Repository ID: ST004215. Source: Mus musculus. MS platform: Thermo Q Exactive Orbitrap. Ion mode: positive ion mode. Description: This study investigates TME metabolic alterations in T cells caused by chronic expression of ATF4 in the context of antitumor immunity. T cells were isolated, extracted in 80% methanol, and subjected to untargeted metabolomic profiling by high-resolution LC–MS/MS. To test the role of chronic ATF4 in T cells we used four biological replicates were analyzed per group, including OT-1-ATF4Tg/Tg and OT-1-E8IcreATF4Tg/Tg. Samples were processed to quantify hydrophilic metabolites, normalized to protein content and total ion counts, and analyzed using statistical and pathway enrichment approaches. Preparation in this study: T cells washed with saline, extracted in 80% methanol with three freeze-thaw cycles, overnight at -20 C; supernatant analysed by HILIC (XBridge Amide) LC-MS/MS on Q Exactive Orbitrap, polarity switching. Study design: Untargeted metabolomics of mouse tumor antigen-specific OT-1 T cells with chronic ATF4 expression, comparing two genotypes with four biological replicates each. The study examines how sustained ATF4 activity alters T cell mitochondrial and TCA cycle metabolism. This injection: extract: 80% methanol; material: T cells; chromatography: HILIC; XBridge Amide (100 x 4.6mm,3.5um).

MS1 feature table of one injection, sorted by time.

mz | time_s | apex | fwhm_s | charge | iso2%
227.2114 | 432 | 5.0e4 | 10 | - | -
231.1239 | 432 | 4.8e4 | 24 | - | -
153.0658 | 432 | 4.0e4 | 177 | - | -
285.1804 | 432 | 3.8e4 | 8 | - | -
165.1134 | 432 | 3.7e4 | 44 | - | -
214.1435 | 432 | 3.7e4 | 24 | - | -
206.1385 | 432 | 3.1e4 | 17 | - | -
242.0994 | 434 | 1.3e5 | 8 | - | -
190.1435 | 434 | 1.1e5 | 14 | - | -
258.0734 | 434 | 1.0e5 | 8 | - | -
359.7791 | 434 | 6.5e4 | 8 | 2 | -
168.9485 | 434 | 3.5e4 | 31 | - | -
85.0841 | 434 | 2.8e4 | 123 | - | -
133.1071 | 436 | 1.0e5 | 15 | - | -
174.1487 | 436 | 7.9e4 | 12 | - | -
168.0766 | 436 | 3.1e4 | 138 | - | -
153.1384 | 436 | 3.0e4 | 25 | - | -
283.2011 | 436 | 2.9e4 | 8 | - | -
236.1391 | 436 | 2.7e4 | 8 | - | -
255.2063 | 437 | 1.3e5 | 14 | - | -
231.0836 | 437 | 1.2e5 | 8 | - | -
278.1704 | 437 | 9.0e4 | 8 | - | -
445.2324 | 437 | 7.5e4 | 20 | - | -
247.0575 | 437 | 7.3e4 | 8 | - | -
302.2745 | 437 | 5.7e4 | 12 | - | -
111.0552 | 437 | 5.5e4 | 443 | - | -
123.0917 | 437 | 4.6e4 | 36 | - | -
166.0787 | 437 | 4.3e4 | 34 | - | -
241.1905 | 437 | 4.2e4 | 14 | - | -
244.7864 | 437 | 3.8e4 | 27 | - | -
366.2981 | 437 | 3.6e4 | 14 | - | -
143.1176 | 437 | 2.8e4 | 22 | - | -
132.2617 | 437 | 2.2e4 | 12 | - | -
243.2063 | 439 | 1.7e5 | 8 | - | -
136.1119 | 439 | 1.6e5 | 19 | - | -
414.2144 | 439 | 1.4e5 | 15 | - | -
168.1017 | 439 | 1.4e5 | 19 | - | -
146.1173 | 439 | 1.2e5 | 12 | - | -
213.1958 | 439 | 9.1e4 | 10 | - | -
155.1177 | 439 | 8.6e4 | 276 | - | -
316.1747 | 439 | 8.0e4 | 20 | - | -
170.8541 | 439 | 6.6e4 | 34 | - | -
138.1277 | 439 | 5.2e4 | 29 | - | -
188.8253 | 439 | 3.9e4 | 31 | - | -
316.2719 | 439 | 3.8e4 | 8 | - | -
190.0973 | 439 | 3.4e4 | 22 | - | -
270.1097 | 439 | 3.4e4 | 14 | - | -
152.0473 | 439 | 3.4e4 | 48 | - | -
154.8802 | 439 | 3.3e4 | 32 | - | -
284.2326 | 439 | 3.1e4 | 10 | - | -
272.1500 | 439 | 2.7e4 | 41 | - | -
213.1129 | 439 | 2.4e4 | 25 | - | -
262.7578 | 439 | 2.1e4 | 8 | - | -
402.2113 | 441 | 2.8e5 | 10 | 1 | -
172.8512 | 441 | 5.5e4 | 36 | - | -
186.8281 | 441 | 4.7e4 | 34 | - | -
132.0821 | 441 | 4.0e4 | 29 | - | -
304.7422 | 441 | 2.9e4 | 15 | - | -
186.0871 | 441 | 2.5e4 | 20 | - | -
170.0922 | 441 | 2.0e4 | 32 | - | -
156.8773 | 441 | 2.0e4 | 14 | - | -
166.0803 | 444 | 5.9e4 | 19 | - | -
166.0926 | 444 | 4.5e4 | 41 | - | -
230.8097 | 444 | 2.8e4 | 27 | - | -
208.0748 | 444 | 2.5e4 | 20 | - | -
142.1224 | 444 | 2.1e4 | 17 | - | -
239.2114 | 446 | 4.6e5 | 10 | 1 | -
96.9218 | 446 | 3.1e5 | 39 | - | -
318.1904 | 446 | 2.4e5 | 7 | 1 | -
205.0969 | 446 | 2.3e5 | 19 | 1 | -
200.0227 | 446 | 1.9e5 | 39 | - | -
219.1336 | 446 | 9.4e4 | 75 | - | -
184.0452 | 446 | 8.0e4 | 39 | - | -
222.0050 | 446 | 7.9e4 | 29 | - | -
98.9187 | 446 | 7.6e4 | 73 | - | -
153.0899 | 446 | 6.3e4 | 27 | - | -
130.0974 | 446 | 5.0e4 | 32 | - | -
186.9952 | 446 | 4.9e4 | 34 | - | -
184.1807 | 446 | 4.7e4 | 32 | - | -
146.1576 | 446 | 4.7e4 | 29 | - | -
206.0271 | 446 | 4.6e4 | 24 | - | -
210.1001 | 446 | 3.9e4 | 32 | - | -
183.1239 | 446 | 3.7e4 | 31 | - | -
286.2484 | 446 | 3.5e4 | 31 | - | -
224.0877 | 446 | 3.1e4 | 25 | - | -
75.0998 | 446 | 2.6e4 | 54 | - | -
168.1470 | 446 | 2.3e4 | 17 | - | -
184.0965 | 446 | 2.2e4 | 27 | - | -
100.1120 | 447 | 4.6e5 | 15 | 1 | -
241.0492 | 447 | 3.7e5 | 39 | - | -
434.3119 | 447 | 2.9e5 | 7 | - | -
222.0546 | 447 | 2.6e5 | 39 | 1 | -
225.0717 | 447 | 2.2e5 | 37 | - | -
218.9429 | 447 | 2.2e5 | 27 | - | -
202.9691 | 447 | 1.8e5 | 27 | - | -
114.8926 | 447 | 1.8e5 | 34 | - | -
206.0772 | 447 | 1.7e5 | 48 | - | -
234.9168 | 447 | 1.1e5 | 25 | - | -
237.9785 | 447 | 7.8e4 | 29 | - | -
140.0014 | 447 | 6.6e4 | 17 | - | -
